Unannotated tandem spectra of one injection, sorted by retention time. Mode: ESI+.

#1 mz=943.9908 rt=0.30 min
> 25 % at m/z 943.990.
5–25 % at m/z 236.068 / 512.746 / 548.756 / 585.835 / 599.751 / 611.824 / 633.768 / 664.798 / 691.397 / 762.620 / 779.456 / 782.809 / 794.646 / 806.108 / 815.379 / 931.202.
≤ 5 % at m/z 735.737.

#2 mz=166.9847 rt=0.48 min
> 25 % at m/z 84.958.
5–25 % at m/z 102.970 / 105.071 / 110.035 / 120.980 / 121.105 / 123.076 / 124.087.

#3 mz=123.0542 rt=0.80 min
> 25 % at m/z 80.048 / 123.053.
5–25 % at m/z 78.032 / 97.013.
≤ 5 % at m/z 96.042.

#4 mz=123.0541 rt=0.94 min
> 25 % at m/z 80.048 / 123.055.
5–25 % at m/z 78.031 / 96.044.
≤ 5 % at m/z 105.044.

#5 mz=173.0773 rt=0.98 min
> 25 % at m/z 84.959.
5–25 % at m/z 91.052 / 97.026 / 102.970 / 108.985 / 118.909 / 122.017 / 126.922 / 127.000 / 136.929 / 138.989 / 173.079.
≤ 5 % at m/z 133.967.

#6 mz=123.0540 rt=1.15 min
> 25 % at m/z 80.048 / 123.054.
5–25 % at m/z 78.033 / 96.042.

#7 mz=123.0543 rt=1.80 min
> 25 % at m/z 80.048 / 123.054.
5–25 % at m/z 78.035 / 79.042 / 96.042.
≤ 5 % at m/z 81.054 / 95.057.

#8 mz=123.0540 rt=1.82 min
> 25 % at m/z 80.049 / 123.054.
5–25 % at m/z 96.044.
≤ 5 % at m/z 78.034.

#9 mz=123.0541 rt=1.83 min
> 25 % at m/z 78.034 / 80.050 / 123.054.
5–25 % at m/z 96.042.

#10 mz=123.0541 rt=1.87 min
> 25 % at m/z 80.048 / 123.054.
5–25 % at m/z 78.033 / 95.047 / 96.045.

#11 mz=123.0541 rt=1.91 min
> 25 % at m/z 80.049 / 123.054.
5–25 % at m/z 96.042.
≤ 5 % at m/z 78.032 / 106.033.

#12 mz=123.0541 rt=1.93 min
> 25 % at m/z 80.049 / 123.055.
5–25 % at m/z 78.031 / 96.044.
≤ 5 % at m/z 97.856.

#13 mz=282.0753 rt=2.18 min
> 25 % at m/z 182.060 / 210.053 / 210.092 / 238.086 / 282.074.
5–25 % at m/z 154.063 / 183.061 / 194.057 / 211.057 / 211.095 / 239.093.
≤ 5 % at m/z 127.054 / 155.062 / 168.080 / 195.062.

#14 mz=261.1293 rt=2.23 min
> 25 % at m/z 261.130.
5–25 % at m/z 103.052 / 115.054 / 131.063 / 158.072 / 159.065 / 159.961 / 168.920 / 187.025 / 189.007 / 200.204 / 203.021 / 203.071 / 213.079 / 214.081 / 232.068 / 242.082 / 243.087.

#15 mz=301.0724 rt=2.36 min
> 25 % at m/z 301.075.
5–25 % at m/z 92.042 / 93.032 / 94.038 / 107.009 / 107.048 / 108.044 / 109.060 / 123.082 / 136.037 / 136.078 / 166.097 / 171.979 / 180.102 / 185.004 / 242.019 / 283.194 / 299.154.

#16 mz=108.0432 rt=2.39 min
> 25 % at m/z 80.048 / 108.042.
5–25 % at m/z 91.054.

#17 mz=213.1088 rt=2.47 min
> 25 % at m/z 79.020 / 117.075 / 186.053 / 213.108.
5–25 % at m/z 95.016 / 98.067 / 130.083 / 131.061 / 141.141 / 155.120 / 159.108 / 160.117 / 188.111 / 191.141.
≤ 5 % at m/z 97.029.

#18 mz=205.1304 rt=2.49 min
> 25 % at m/z 190.081 / 203.082 / 205.131.
5–25 % at m/z 77.005 / 78.030 / 79.055 / 85.084 / 106.066 / 118.078 / 120.081 / 134.107 / 150.101 / 165.057 / 172.024 / 176.102 / 178.121 / 186.939 / 202.082.

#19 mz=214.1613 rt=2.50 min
> 25 % at m/z 79.020.
5–25 % at m/z 75.025 / 77.004 / 81.072 / 83.051 / 87.026 / 101.047 / 105.038 / 113.029 / 117.071 / 127.124 / 128.143 / 130.067 / 135.114 / 156.092 / 188.068 / 191.145 / 201.023.

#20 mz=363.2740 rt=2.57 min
> 25 % at m/z 155.018 / 171.013.
5–25 % at m/z 81.072 / 121.014 / 137.007 / 139.024 / 153.002 / 156.015 / 156.999 / 363.276.
≤ 5 % at m/z 75.023 / 85.048 / 96.047 / 123.079 / 138.057 / 139.007 / 189.024 / 267.147.

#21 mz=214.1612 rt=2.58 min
> 25 % at m/z 79.020.
5–25 % at m/z 77.004 / 77.039 / 79.051 / 80.021 / 95.013 / 95.086 / 97.029 / 97.045 / 117.075 / 191.147.
≤ 5 % at m/z 91.050 / 93.069 / 95.046 / 103.018 / 120.064 / 131.034 / 173.118.

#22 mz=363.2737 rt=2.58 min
> 25 % at m/z 155.018 / 171.013.
5–25 % at m/z 75.025 / 110.070 / 121.012 / 137.007 / 138.984 / 153.004 / 156.996 / 172.014 / 173.018 / 363.272.
≤ 5 % at m/z 93.069 / 118.999 / 120.087 / 139.024 / 185.095 / 251.162.

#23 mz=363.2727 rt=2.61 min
> 25 % at m/z 153.001 / 155.017 / 171.013.
5–25 % at m/z 75.025 / 119.999 / 121.013 / 137.007 / 138.985 / 139.026 / 157.001 / 172.016 / 173.011 / 363.275.
≤ 5 % at m/z 122.991 / 136.052 / 251.146 / 258.024 / 308.139.

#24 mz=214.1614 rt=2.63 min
> 25 % at m/z 79.020.
5–25 % at m/z 77.005 / 93.036 / 95.013 / 97.030 / 102.037 / 111.047 / 117.066 / 131.086 / 155.122 / 191.140.
≤ 5 % at m/z 75.025 / 79.044 / 80.998 / 95.048 / 96.940 / 111.119 / 115.003.

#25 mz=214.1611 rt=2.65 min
> 25 % at m/z 77.004 / 77.040 / 79.019 / 95.015 / 97.032.
5–25 % at m/z 75.028 / 77.022 / 80.019 / 81.000 / 85.047 / 91.058 / 93.035 / 99.006 / 105.043 / 113.025 / 131.089 / 173.136 / 191.147.

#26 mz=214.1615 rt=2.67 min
> 25 % at m/z 79.020.
5–25 % at m/z 75.025 / 77.006 / 77.041 / 80.020 / 93.035 / 97.032 / 115.057 / 117.073 / 173.134 / 191.144.
≤ 5 % at m/z 81.017 / 83.060 / 95.015 / 127.094 / 147.084 / 155.122 / 210.095.

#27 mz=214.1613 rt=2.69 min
> 25 % at m/z 79.020.
5–25 % at m/z 75.025 / 77.039 / 85.048 / 93.037 / 95.015 / 97.030 / 117.070.
≤ 5 % at m/z 77.004 / 78.982 / 91.056 / 113.023 / 145.104 / 173.136.

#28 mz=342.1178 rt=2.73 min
> 25 % at m/z 184.112 / 212.106 / 268.095.
5–25 % at m/z 171.013 / 182.056 / 210.092 / 211.099 / 213.117 / 228.097 / 269.101 / 286.110 / 287.042 / 288.047 / 316.088 / 331.064 / 334.060 / 334.094 / 336.056.

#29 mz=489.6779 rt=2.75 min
> 25 % at m/z 268.096 / 316.084 / 334.096 / 342.118.
5–25 % at m/z 184.110 / 212.106 / 269.099 / 286.106 / 298.072 / 314.087 / 317.090 / 328.100 / 333.116 / 335.098 / 388.108 / 489.675.
≤ 5 % at m/z 287.108 / 378.083.

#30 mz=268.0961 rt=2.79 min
> 25 % at m/z 184.111 / 212.107 / 268.097.
5–25 % at m/z 156.079 / 185.113.
≤ 5 % at m/z 154.064 / 196.108.

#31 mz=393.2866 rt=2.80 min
> 25 % at m/z 376.261.
5–25 % at m/z 175.023 / 208.142 / 209.127 / 218.133 / 275.175 / 292.205 / 293.193 / 302.179 / 356.265 / 377.258 / 378.284.
≤ 5 % at m/z 98.980 / 149.020 / 204.069 / 229.156 / 237.081 / 294.180.

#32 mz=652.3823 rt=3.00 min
> 25 % at m/z 184.072.
5–25 % at m/z 86.095 / 124.998 / 185.076.

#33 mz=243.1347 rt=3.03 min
> 25 % at m/z 243.136.
5–25 % at m/z 85.066 / 85.099 / 107.047 / 113.058 / 121.062 / 202.110.

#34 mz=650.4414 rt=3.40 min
> 25 % at m/z 86.096 / 184.072.
5–25 % at m/z 125.000 / 185.078 / 650.438.

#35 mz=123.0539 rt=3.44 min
> 25 % at m/z 80.047 / 123.055.
5–25 % at m/z 78.032 / 96.044 / 105.041.

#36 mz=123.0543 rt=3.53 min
> 25 % at m/z 78.032 / 80.047 / 123.054.
5–25 % at m/z 106.024.
≤ 5 % at m/z 96.045.

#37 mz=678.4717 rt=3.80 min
> 25 % at m/z 86.096 / 124.999 / 184.073.
5–25 % at m/z 185.078.
≤ 5 % at m/z 95.085 / 98.985.

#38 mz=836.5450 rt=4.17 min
> 25 % at m/z 184.073.
5–25 % at m/z 86.096 / 124.998.
≤ 5 % at m/z 185.077 / 651.534.

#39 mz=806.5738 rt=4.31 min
> 25 % at m/z 184.073.
5–25 % at m/z 86.096 / 124.999 / 185.075.

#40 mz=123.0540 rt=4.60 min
> 25 % at m/z 80.047 / 123.055.
5–25 % at m/z 81.053 / 96.041 / 107.058 / 107.075.

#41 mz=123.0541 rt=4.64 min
> 25 % at m/z 80.048 / 123.053.
5–25 % at m/z 96.045.
≤ 5 % at m/z 78.034.

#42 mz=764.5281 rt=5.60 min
> 25 % at m/z 86.096 / 184.073.
5–25 % at m/z 124.999 / 185.077 / 627.537.
≤ 5 % at m/z 79.053 / 81.070 / 186.077 / 623.506.

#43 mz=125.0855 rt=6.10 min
> 25 % at m/z 83.060 / 84.046 / 125.082.
5–25 % at m/z 84.027.

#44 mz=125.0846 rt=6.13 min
> 25 % at m/z 83.060 / 96.048 / 125.087.
5–25 % at m/z 84.052 / 89.034 / 96.028 / 97.048 / 103.052 / 107.057.

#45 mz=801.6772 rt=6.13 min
> 25 % at m/z 184.072.
5–25 % at m/z 86.096 / 125.000 / 385.272.
≤ 5 % at m/z 79.053 / 81.068 / 91.053 / 93.069 / 95.084 / 104.106 / 185.076.

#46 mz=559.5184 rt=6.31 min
> 25 % at m/z 559.519.
5–25 % at m/z 81.068 / 85.028 / 85.100 / 140.059 / 182.995 / 236.059 / 511.372.
≤ 5 % at m/z 94.073 / 133.098 / 135.113 / 186.091 / 247.012 / 308.292 / 357.077 / 386.244 / 441.208 / 457.279.

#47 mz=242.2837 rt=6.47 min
> 25 % at m/z 242.284.
5–25 % at m/z 93.034 / 113.017 / 116.058 / 129.048 / 145.048 / 156.063 / 173.089 / 200.112 / 225.136.

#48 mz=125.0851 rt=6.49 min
> 25 % at m/z 83.061 / 84.053 / 125.088.
5–25 % at m/z 80.050 / 97.041 / 107.060 / 108.052.

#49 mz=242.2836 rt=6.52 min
> 25 % at m/z 242.286.
5–25 % at m/z 86.102 / 113.015 / 129.047 / 130.050 / 143.067 / 184.092 / 214.142.
≤ 5 % at m/z 147.037 / 176.077.

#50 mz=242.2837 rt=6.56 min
> 25 % at m/z 242.280.
5–25 % at m/z 129.047 / 145.036 / 147.070 / 168.053 / 188.117 / 214.129.

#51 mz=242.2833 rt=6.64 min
> 25 % at m/z 129.047 / 242.284.
5–25 % at m/z 130.031 / 141.037 / 145.044 / 199.221 / 227.135.

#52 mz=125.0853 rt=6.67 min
> 25 % at m/z 81.054 / 83.060 / 84.045 / 107.064 / 125.083.
5–25 % at m/z 82.967 / 84.057 / 97.047.

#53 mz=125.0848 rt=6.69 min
> 25 % at m/z 81.045 / 83.058 / 125.084.
5–25 % at m/z 82.053 / 84.043 / 84.059 / 94.970 / 97.074 / 106.064 / 107.055.

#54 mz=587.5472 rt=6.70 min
> 25 % at m/z 587.550.
5–25 % at m/z 82.068 / 83.045 / 86.094 / 87.045 / 146.092 / 147.082 / 184.078 / 233.111 / 273.261 / 312.299 / 330.321 / 584.586 / 585.286.
≤ 5 % at m/z 287.157 / 355.118 / 396.284 / 516.533.

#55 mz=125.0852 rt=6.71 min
> 25 % at m/z 83.060 / 107.060 / 125.086.
5–25 % at m/z 79.032 / 80.046 / 82.049 / 84.045 / 84.064 / 108.907 / 122.098.

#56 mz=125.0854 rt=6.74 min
> 25 % at m/z 83.059 / 84.054 / 125.086.
5–25 % at m/z 85.037 / 96.078 / 107.059 / 109.055 / 110.042.

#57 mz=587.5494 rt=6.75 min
> 25 % at m/z 587.545.
5–25 % at m/z 87.045 / 117.087 / 118.089 / 155.013 / 184.077 / 255.228 / 363.185 / 395.299 / 409.171 / 531.378 / 585.385.
≤ 5 % at m/z 79.057 / 81.070 / 468.312 / 474.315 / 567.442 / 581.133.

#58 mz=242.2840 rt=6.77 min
> 25 % at m/z 242.285.
5–25 % at m/z 79.057 / 119.054 / 127.042 / 129.049 / 153.031 / 174.093 / 215.089 / 217.080 / 223.098.

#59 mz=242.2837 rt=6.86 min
> 25 % at m/z 242.284.
5–25 % at m/z 85.099 / 95.066 / 113.015 / 129.048 / 133.092 / 151.025.
≤ 5 % at m/z 111.035 / 115.011.

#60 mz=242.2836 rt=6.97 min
> 25 % at m/z 129.048 / 242.286.
5–25 % at m/z 79.052 / 111.006 / 113.017 / 127.028 / 145.040 / 148.110 / 175.046 / 187.126 / 190.103 / 199.070.

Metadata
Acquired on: maXis
Study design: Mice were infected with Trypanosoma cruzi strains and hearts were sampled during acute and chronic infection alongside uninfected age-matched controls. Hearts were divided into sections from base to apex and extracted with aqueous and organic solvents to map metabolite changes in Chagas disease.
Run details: run type: blank
Project: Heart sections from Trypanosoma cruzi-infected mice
